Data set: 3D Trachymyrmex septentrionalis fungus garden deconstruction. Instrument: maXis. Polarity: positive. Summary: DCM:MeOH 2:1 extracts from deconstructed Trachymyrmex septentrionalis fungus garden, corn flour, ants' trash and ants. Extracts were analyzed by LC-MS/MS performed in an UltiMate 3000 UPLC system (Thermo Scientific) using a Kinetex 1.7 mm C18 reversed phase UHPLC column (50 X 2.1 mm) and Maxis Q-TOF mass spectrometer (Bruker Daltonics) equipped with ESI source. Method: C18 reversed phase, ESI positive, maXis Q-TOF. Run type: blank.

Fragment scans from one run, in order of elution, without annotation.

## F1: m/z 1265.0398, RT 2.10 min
+++ over 25%	644.0120
++ 5 to 25%	319.1762 622.0459 645.0162 646.0020 705.9728 1019.7183
+ up to 5%	549.9064 971.7958

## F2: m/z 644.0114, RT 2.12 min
+++ over 25%	602.0232 644.0084
++ 5 to 25%	455.9843 476.9850 477.9954 518.0023 521.9976 537.9974 582.0102 603.0198 617.9638 637.9788 639.9440 641.0001

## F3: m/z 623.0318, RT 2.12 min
+++ over 25%	477.9900 540.0064 558.0175 623.0315
++ 5 to 25%	331.9526 351.9606 353.9557 393.9704 413.9772 415.9724 455.9871 457.9839 475.9941 541.0102

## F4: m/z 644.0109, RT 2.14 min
+++ over 25%	602.0218 644.0136
++ 5 to 25%	264.9230 393.9652 456.0076 518.0058 538.0233 539.9996 540.9881 562.0209 582.0156 583.0168 603.0084 638.0109

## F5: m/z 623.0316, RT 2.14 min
+++ over 25%	477.9901 540.0058 558.0171 623.0328
++ 5 to 25%	289.9435 331.9536 351.9594 393.9708 413.9754 415.9709 455.9875 457.9831 475.9943 541.0079

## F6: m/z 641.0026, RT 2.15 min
+++ over 25%	602.0234
++ 5 to 25%	582.0083 603.0175 641.0010
+ up to 5%	168.0139 327.9976 331.2188 358.9527 455.9867 465.3393 518.0118 540.0217 604.0356 617.9612

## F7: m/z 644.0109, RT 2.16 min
+++ over 25%	602.0200 644.0103
++ 5 to 25%	204.9824 226.9853 415.9695 455.9890 517.9948 521.9898 538.0082 562.0016 582.0040 603.0217 637.9363 639.9721

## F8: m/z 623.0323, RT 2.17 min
+++ over 25%	477.9891 540.0052 558.0168 623.0323
++ 5 to 25%	289.9436 331.9532 351.9593 393.9711 413.9770 415.9728 455.9882 457.9797 475.9932 541.0099

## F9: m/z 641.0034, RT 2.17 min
+++ over 25%	602.0237
++ 5 to 25%	540.0010 582.0118 603.0137 641.0084
+ up to 5%	248.9788 393.9723 455.9816 538.0153 543.0566 603.9863 622.0258 637.9578 638.0009

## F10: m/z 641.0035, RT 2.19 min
+++ over 25%	602.0223
++ 5 to 25%	540.0052 582.0085 603.0267 604.0350 640.9952
+ up to 5%	184.0616 331.9639 357.9867 404.9054 455.9826 517.9955 541.9991 622.0160

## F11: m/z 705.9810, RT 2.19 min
+++ over 25%	602.0221 644.0113 645.0125 705.9821
++ 5 to 25%	404.8994 456.9985 540.0233 582.0036 582.0314 603.0154 644.9663 645.9755 657.9752 685.9747

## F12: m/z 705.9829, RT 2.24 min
+++ over 25%	602.0199 644.0104 705.9878
++ 5 to 25%	539.9988 581.9971 601.9670 603.0142 622.0338 645.0079 686.0093 686.9719
+ up to 5%	294.1824 453.9775 639.9351

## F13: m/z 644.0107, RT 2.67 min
+++ over 25%	582.0165 602.0236 644.0135
++ 5 to 25%	213.0562 373.9758 393.9820 415.9761 455.9793 518.0063 538.0118 539.9951 603.0353 637.9820
+ up to 5%	519.9974

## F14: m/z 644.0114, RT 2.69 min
+++ over 25%	602.0229 644.0123
++ 5 to 25%	188.0168 434.9769 518.0051 540.0030 562.0100 582.0202 603.0263 604.0400 619.9632 622.0159 637.9765
+ up to 5%	290.0165

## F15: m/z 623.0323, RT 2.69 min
+++ over 25%	477.9889 540.0054 558.0158 623.0313
++ 5 to 25%	289.9440 331.9539 351.9601 393.9690 413.9771 415.9715 455.9865 457.9821 475.9938 541.0092

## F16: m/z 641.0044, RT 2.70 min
+++ over 25%	602.0253
++ 5 to 25%	540.0153 582.0387 603.0252 640.9990
+ up to 5%	186.9647 188.0192 329.9925 436.0039 455.9851 519.0132 521.9946 583.0420 617.9653

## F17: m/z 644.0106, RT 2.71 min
+++ over 25%	602.0211 644.0146
++ 5 to 25%	517.9968 520.0011 538.0004 540.0007 542.0087 562.0129 582.0186 603.0273 622.0326 637.9733
+ up to 5%	395.9680 415.9710

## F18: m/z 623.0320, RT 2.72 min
+++ over 25%	477.9889 540.0068 558.0160 623.0324
++ 5 to 25%	289.9427 331.9540 351.9583 393.9701 413.9773 415.9727 455.9875 457.9821 475.9940 541.0106

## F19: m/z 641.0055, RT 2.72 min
+++ over 25%	602.0190
++ 5 to 25%	540.0237 582.0152 603.0249 641.0076
+ up to 5%	168.0059 195.0797 331.2256 348.0101 371.8421 477.9801 478.9820 518.0056 602.8188

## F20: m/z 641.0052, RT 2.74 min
+++ over 25%	602.0229
++ 5 to 25%	517.9988 540.0040 582.0180 603.0250 641.0038
+ up to 5%	145.9837 309.9428 317.9959 337.2133 455.9933 562.0013 579.9449 604.0312

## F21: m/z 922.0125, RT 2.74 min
+++ over 25%	922.0112
++ 5 to 25%	301.1375 442.8495 526.7133
+ up to 5%	186.9185 287.8604 452.8828 500.2039 536.4667 644.0070 749.8138 758.0461

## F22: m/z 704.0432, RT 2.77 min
+++ over 25%	602.0270 644.0130
++ 5 to 25%	582.0132 622.0213 645.0106 665.9688
+ up to 5%	238.9192 444.7112 535.9653 646.0264 677.9899

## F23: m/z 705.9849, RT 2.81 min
+++ over 25%	644.0149 705.9866
++ 5 to 25%	254.8254 267.9479 393.9746 582.0234 601.9765 602.0207 604.0327 643.9424 645.0139 646.0152 685.9706
+ up to 5%	351.9022

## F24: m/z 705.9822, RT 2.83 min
+++ over 25%	602.0311 644.0101 705.9839
++ 5 to 25%	224.0317 378.0818 492.0490 603.0137 622.0187 643.9534 644.9664 645.0132 665.9454
+ up to 5%	308.9013 427.0389

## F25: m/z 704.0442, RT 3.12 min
+++ over 25%	602.0237 644.0156
++ 5 to 25%	157.0055 242.9451 364.0269 438.9518 514.1793 582.0036 582.0435 603.0428 622.0467 643.9152 645.0248 685.9688

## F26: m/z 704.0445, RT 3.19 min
+++ over 25%	602.0180 644.0120
++ 5 to 25%	187.0281 384.8798 505.5120 645.0228
+ up to 5%	192.9568 316.0941 318.9656 398.8683 437.2092 466.9161 646.0173 685.9841

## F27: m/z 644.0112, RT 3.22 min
+++ over 25%	602.0207 644.0120
++ 5 to 25%	373.9552 373.9850 475.9799 517.9993 540.0038 542.0073 562.0188 582.0125 603.0197 617.9612 619.9658 637.9824

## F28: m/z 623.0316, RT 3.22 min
+++ over 25%	477.9895 540.0069 558.0168 623.0322
++ 5 to 25%	289.9430 331.9543 351.9589 393.9705 413.9784 415.9728 455.9878 457.9837 475.9948 541.0105

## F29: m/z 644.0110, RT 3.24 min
+++ over 25%	602.0225 603.0202 644.0128
++ 5 to 25%	230.0305 288.9303 337.2085 352.9409 518.0021 540.0041 562.0078 582.0200 637.9628 639.9574 641.0180

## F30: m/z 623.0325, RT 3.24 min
+++ over 25%	477.9886 540.0054 558.0165 623.0312
++ 5 to 25%	289.9434 331.9526 351.9600 393.9701 413.9753 415.9702 455.9873 457.9829 475.9938 541.0066

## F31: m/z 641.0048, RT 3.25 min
+++ over 25%	602.0192
++ 5 to 25%	539.9965 562.0153 603.0320 641.0063
+ up to 5%	337.2026 496.1309 518.0059 541.0198 582.0283 601.9250 604.0511 622.0222 630.9803

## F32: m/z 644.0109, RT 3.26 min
+++ over 25%	602.0240 644.0106
++ 5 to 25%	266.9377 310.9453 331.0150 351.9648 373.9595 393.9716 455.9872 518.0110 562.0005 582.0136 603.0181 619.9650

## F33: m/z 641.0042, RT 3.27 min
+++ over 25%	602.0214
++ 5 to 25%	517.9963 540.0037 542.0021 581.9992 582.0401 603.0331 622.0438 641.0042
+ up to 5%	331.2092 456.0042 601.9471 604.0296 637.9830

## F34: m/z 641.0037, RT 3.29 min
+++ over 25%	602.0238
++ 5 to 25%	603.0262 641.0020
+ up to 5%	183.0304 231.0638 306.1213 373.9637 456.0009 502.9960 518.0100 540.0236 541.0014 582.0299 637.9643

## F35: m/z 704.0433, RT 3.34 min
+++ over 25%	644.0100
++ 5 to 25%	602.0297 603.0267 644.9864 645.0313 701.4331 702.3995
+ up to 5%	171.0043 374.1402 392.0288 582.0356 622.0389 640.9919 701.3648

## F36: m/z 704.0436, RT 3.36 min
+++ over 25%	602.0257 644.0128
++ 5 to 25%	227.0494 227.1187 297.1373 366.0648 401.0480 537.9991 601.9745 622.0305 639.9769 644.9921 659.9750 685.9743

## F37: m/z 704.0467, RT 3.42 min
+++ over 25%	602.0228 644.0098
++ 5 to 25%	197.9573 315.1878 497.9960 511.1259 540.0012 548.7527 554.6631 582.0103 603.0146 622.0342 637.9619 645.0153

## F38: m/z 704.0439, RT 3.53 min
+++ over 25%	602.0239 644.0132
++ 5 to 25%	111.0881 155.0505 357.1242 542.0152 582.0267 603.0325 622.0234 645.0090 659.9777
+ up to 5%	433.0559 447.9629 537.9888

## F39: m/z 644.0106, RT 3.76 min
+++ over 25%	602.0247 603.0231 644.0141
++ 5 to 25%	375.9651 393.9712 456.9794 518.0010 540.0038 541.0209 562.0255 582.0292 622.0364 637.9642 639.9640

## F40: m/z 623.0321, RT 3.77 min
+++ over 25%	477.9897 540.0052 558.0154 623.0314
++ 5 to 25%	289.9420 331.9525 351.9604 393.9701 413.9756 415.9705 455.9875 457.9825 475.9921 541.0092

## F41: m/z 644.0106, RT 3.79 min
+++ over 25%	582.0109 602.0266 644.0134
++ 5 to 25%	254.9333 320.9793 435.9795 510.9014 518.0057 540.0129 541.0163 562.0080 603.0278 637.9611 637.9995

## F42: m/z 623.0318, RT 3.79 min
+++ over 25%	477.9882 540.0049 558.0162 623.0310
++ 5 to 25%	289.9432 331.9523 351.9569 393.9688 413.9758 415.9729 455.9856 457.9796 475.9931 541.0067

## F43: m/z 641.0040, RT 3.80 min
+++ over 25%	602.0253
++ 5 to 25%	310.9941 562.0109 582.0272 603.0241 604.0233 640.9993
+ up to 5%	223.9643 288.9292 290.9688 539.9117 557.0479 622.0358 637.9631

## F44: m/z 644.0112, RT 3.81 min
+++ over 25%	602.0203 644.0128
++ 5 to 25%	127.9899 309.9572 311.9445 455.9946 460.7829 517.9971 539.9963 541.9959 562.0105 603.0228 637.9799 639.9711

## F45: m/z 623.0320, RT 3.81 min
+++ over 25%	477.9890 540.0062 558.0172 623.0322
++ 5 to 25%	289.9431 331.9544 351.9601 393.9706 413.9771 415.9724 455.9866 457.9842 475.9930 541.0100

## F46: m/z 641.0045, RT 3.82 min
+++ over 25%	602.0262
++ 5 to 25%	518.0031 540.0057 582.0204 601.9653 603.0217 637.9671 641.0032
+ up to 5%	280.9272 521.9996 559.1312 604.0192 604.0541 631.0076

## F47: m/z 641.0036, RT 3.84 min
+++ over 25%	602.0193
++ 5 to 25%	518.0018 539.9968 603.0389 641.0061
+ up to 5%	341.2021 356.8403 370.8092 372.4022 374.0148 422.8457 455.9872 518.0861 582.0162

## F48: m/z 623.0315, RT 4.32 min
+++ over 25%	477.9891 540.0064 558.0156 623.0321
++ 5 to 25%	289.9423 331.9536 351.9581 393.9703 413.9758 415.9718 455.9871 457.9810 475.9946 541.0082

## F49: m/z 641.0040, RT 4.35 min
+++ over 25%	602.0224 603.0293
++ 5 to 25%	455.9850 520.0015 540.0057 581.9950 604.0271 641.0009
+ up to 5%	151.0819 255.0323 376.7771 495.1695 582.0301 622.0184

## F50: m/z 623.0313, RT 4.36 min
+++ over 25%	477.9886 540.0067 558.0170 623.0319
++ 5 to 25%	289.9424 331.9528 351.9594 393.9699 413.9755 415.9727 455.9872 457.9818 475.9921 541.0071

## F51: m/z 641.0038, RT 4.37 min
+++ over 25%	602.0243
++ 5 to 25%	300.9960 517.9957 540.0102 603.0211
+ up to 5%	288.9504 384.7915 415.9662 455.9819 541.0028 601.9578 602.9546 637.9620 638.9678

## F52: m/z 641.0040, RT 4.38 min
+++ over 25%	602.0227
++ 5 to 25%	345.1686 421.0121 518.0099 540.0118 582.0274 603.0243
+ up to 5%	158.9109 172.9488 197.0594 248.7773 332.9959 456.9626 587.4387

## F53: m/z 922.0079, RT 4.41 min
+++ over 25%	922.0109
++ 5 to 25%	239.9644 254.9594 303.1150 318.0721 335.2795 434.0782 552.0562 622.0335 714.8218 727.2592
+ up to 5%	886.0144

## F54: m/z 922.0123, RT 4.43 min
+++ over 25%	922.0141
++ 5 to 25%	223.1018 302.1470 383.0151 622.0351 845.0873
+ up to 5%	303.1921 484.7670 574.9922 599.5081 840.2643

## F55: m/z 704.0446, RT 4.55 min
+++ over 25%	644.0131 645.0137
++ 5 to 25%	156.9704 168.9386 175.0290 415.8107 503.8305 561.9788 602.0213 605.8714 622.0220 643.9566 657.9714 659.9667

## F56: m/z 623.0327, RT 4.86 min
+++ over 25%	477.9878 540.0060 558.0161 623.0309
++ 5 to 25%	289.9428 331.9520 351.9590 393.9698 413.9756 415.9722 455.9874 457.9805 475.9926 541.0087

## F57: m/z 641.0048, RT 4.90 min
+++ over 25%	602.0233
++ 5 to 25%	107.0875 518.0053 526.1265 602.9781 603.0212 619.9582 640.9979
+ up to 5%	122.9395 128.9600 340.9296 601.9449 620.7474 637.9969

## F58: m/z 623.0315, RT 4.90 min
+++ over 25%	477.9892 540.0060 558.0172 623.0325
++ 5 to 25%	289.9442 331.9534 351.9600 393.9704 413.9769 415.9724 455.9876 457.9820 475.9934 541.0107

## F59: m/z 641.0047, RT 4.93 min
+++ over 25%	602.0225
++ 5 to 25%	190.9675 317.1113 342.9745 453.9862 476.9919 512.9711 540.0002 581.9991 602.1428 603.0213 638.9590 641.0080

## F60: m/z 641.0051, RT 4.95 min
+++ over 25%	602.0250
++ 5 to 25%	173.0395 236.1045 304.0953 307.1877 333.1565 336.9473 350.8441 479.0049 519.9936 550.7730 603.0209 604.0320 640.9962

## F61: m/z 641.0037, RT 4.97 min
+++ over 25%	602.0177
++ 5 to 25%	162.8540 208.1351 216.9615 337.2096 517.9976 540.0059 555.0258 562.0030 582.0187 603.0263 622.0421 637.9766 641.0021

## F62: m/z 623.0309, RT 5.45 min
+++ over 25%	477.9884 540.0067 558.0160 623.0318
++ 5 to 25%	289.9433 331.9557 351.9594 393.9710 413.9774 415.9731 455.9863 457.9828 475.9946 541.0090

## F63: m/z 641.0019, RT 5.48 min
+++ over 25%	602.0225
++ 5 to 25%	213.1356 219.0540 249.0735 260.9608 312.1226 335.0884 346.1415 370.9640 601.9420 603.0361

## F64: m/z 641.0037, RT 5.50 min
+++ over 25%	602.0167
++ 5 to 25%	159.0228 281.1377 394.9706 413.9736 451.8048 491.0956 518.0042 541.0182 575.8700 581.2870 601.7772 639.0515 640.9945

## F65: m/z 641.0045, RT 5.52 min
+++ over 25%	602.0245
++ 5 to 25%	112.0898 159.0603 195.0284 247.9325 353.8342 396.9685 451.1716 456.9603 540.0123 582.0244 601.8953 603.0260 641.0070

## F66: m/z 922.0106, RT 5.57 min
+++ over 25%	922.0098
++ 5 to 25%	101.0732 147.9967 214.1563 242.1579 305.8796 327.1613 349.0105 373.1781 585.2887 610.3755 622.0289 696.4360 787.0245

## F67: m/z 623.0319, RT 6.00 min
+++ over 25%	477.9883 540.0066 558.0157 623.0308
++ 5 to 25%	289.9419 331.9532 351.9603 393.9705 413.9758 415.9719 455.9865 457.9826 475.9929 541.0070

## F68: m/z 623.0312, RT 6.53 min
+++ over 25%	393.9704 475.9932 477.9897 540.0054 558.0161 623.0322
++ 5 to 25%	289.9421 331.9540 351.9596 413.9783 415.9709 455.9875 457.9820 541.0088

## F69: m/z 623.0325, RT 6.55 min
+++ over 25%	477.9892 540.0049 558.0155 623.0309
++ 5 to 25%	289.9453 331.9528 351.9598 393.9709 413.9756 415.9717 455.9859 457.9829 475.9934 541.0061

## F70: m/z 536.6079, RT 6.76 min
+++ over 25%	536.6105
+ up to 5%	172.9473 186.0948 208.0784 282.2721 284.3368 474.7622 534.6089

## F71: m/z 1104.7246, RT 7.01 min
+++ over 25%	682.6319 683.6402
++ 5 to 25%	282.2776 300.2941 326.2690 664.6198 666.6234 680.6518 681.6678 684.6286
+ up to 5%	257.1248 261.0392 301.3012 685.6403

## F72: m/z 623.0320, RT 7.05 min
+++ over 25%	477.9891 540.0060 558.0169 623.0317
++ 5 to 25%	289.9426 331.9546 351.9593 393.9705 413.9766 415.9720 455.9883 457.9849 475.9939 541.0074

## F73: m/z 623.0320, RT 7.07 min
+++ over 25%	477.9889 540.0060 558.0158 623.0316
++ 5 to 25%	289.9435 331.9539 351.9614 393.9715 413.9771 415.9716 455.9871 457.9824 475.9942 541.0098

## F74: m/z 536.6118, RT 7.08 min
+++ over 25%	536.6102
++ 5 to 25%	284.3350
+ up to 5%	164.9227 177.1260 260.9730 285.3343 303.1840 307.1077 363.1729 368.3523 419.2333 497.2861 498.2760 534.5954

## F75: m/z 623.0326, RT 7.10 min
+++ over 25%	475.9907 477.9871 540.0039 558.0143 623.0299
++ 5 to 25%	289.9428 331.9521 351.9607 353.9552 393.9677 413.9752 415.9737 455.9857 541.0092

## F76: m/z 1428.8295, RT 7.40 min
+++ over 25%	682.6339 683.6370
++ 5 to 25%	261.0335 532.5234 666.6403 680.6719 681.6557 684.6502 865.4675 924.6519 942.6554 943.6652 1104.7469 1110.6653

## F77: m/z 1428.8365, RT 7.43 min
+++ over 25%	682.6343 683.6348
++ 5 to 25%	121.1038 423.0760 434.2059 684.6469 844.6990 845.7241 942.6675 943.6702
+ up to 5%	644.0081 682.5024 685.6340 1307.4922

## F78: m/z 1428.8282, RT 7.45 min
+++ over 25%	682.6301 683.6367
++ 5 to 25%	682.5641 684.6635 685.6238 768.7247 942.6566 943.6504
+ up to 5%	684.6304 700.6477 897.2795

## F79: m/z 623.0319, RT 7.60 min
+++ over 25%	475.9939 477.9874 540.0058 558.0166 623.0309
++ 5 to 25%	289.9420 331.9534 351.9596 393.9688 413.9740 415.9715 455.9863 457.9839 541.0089

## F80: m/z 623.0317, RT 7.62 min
+++ over 25%	475.9934 477.9894 540.0057 558.0159 623.0331
++ 5 to 25%	289.9430 331.9527 351.9591 393.9701 413.9764 415.9715 455.9877 457.9845 541.0104

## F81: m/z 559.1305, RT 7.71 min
+++ over 25%	559.1315
++ 5 to 25%	225.0423 226.0438 227.0436 299.0646 357.0663
+ up to 5%	223.0613 228.0437 283.0466 285.0103 286.0081 287.0042 300.0634 301.0557

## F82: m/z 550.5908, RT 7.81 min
+++ over 25%	296.3290 550.5991
++ 5 to 25%	177.0951 218.1403 222.8796 230.0504 267.2675 268.2822 270.3186 283.2778 493.9937 548.5990
+ up to 5%	284.3398 300.3246

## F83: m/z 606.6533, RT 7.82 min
+++ over 25%	606.6563
++ 5 to 25%	211.0944 279.2338 296.3282 323.3341 347.3083
+ up to 5%	107.0903 109.0961 283.1362 425.2607 491.3295 545.4011 549.3650 590.6469

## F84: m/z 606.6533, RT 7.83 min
+++ over 25%	606.6567
++ 5 to 25%	111.1130 141.0912 174.1402 253.1101 267.2699 268.2857 340.3677 352.3559 352.4001 392.0019 550.5865 590.6559 604.6833

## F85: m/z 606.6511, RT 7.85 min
+++ over 25%	606.6586
++ 5 to 25%	97.1008 267.2653 323.3262
+ up to 5%	99.1208 149.1396 181.0820 282.2780 286.3013 298.2703 324.3333 352.3888 393.3248 604.5222

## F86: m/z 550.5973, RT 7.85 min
+++ over 25%	550.5924
++ 5 to 25%	184.0674 267.2672 284.3276 296.3351 298.3122 300.3286 494.0206 534.6018 548.5897
+ up to 5%	227.1414 267.2154 268.2887 548.0383

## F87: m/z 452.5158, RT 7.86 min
+++ over 25%	452.5170
++ 5 to 25%	132.9882 191.0477 255.2658 284.3239 294.3194 336.2399 346.9802 450.4154 450.5177
+ up to 5%	189.0563

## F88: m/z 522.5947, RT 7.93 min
+++ over 25%	522.5944
++ 5 to 25%	107.0802 124.0848 147.0064 239.2369 272.9628 273.2994 282.3144 284.3241 296.3286 382.3702 444.8290 520.5708
+ up to 5%	247.0678

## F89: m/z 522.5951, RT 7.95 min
+++ over 25%	522.5902
++ 5 to 25%	270.3163 296.3321 435.2052 520.5438 520.5859
+ up to 5%	184.0746 197.9201 257.2999 271.3292 282.3111 335.0899 371.1740 495.8295

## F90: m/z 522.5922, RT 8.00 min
+++ over 25%	522.5943
++ 5 to 25%	138.0593 267.2595 270.3168 317.1556 506.5702 520.2731 520.5845
+ up to 5%	191.0286 239.2162 271.2923 354.9866 461.2488 467.4207

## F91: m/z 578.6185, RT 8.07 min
+++ over 25%	578.6208
++ 5 to 25%	109.1019 125.1248 184.8913 205.0503 240.2382 249.1070 256.2999 266.9945 284.3289 311.2885 326.3781 327.0243 576.6499
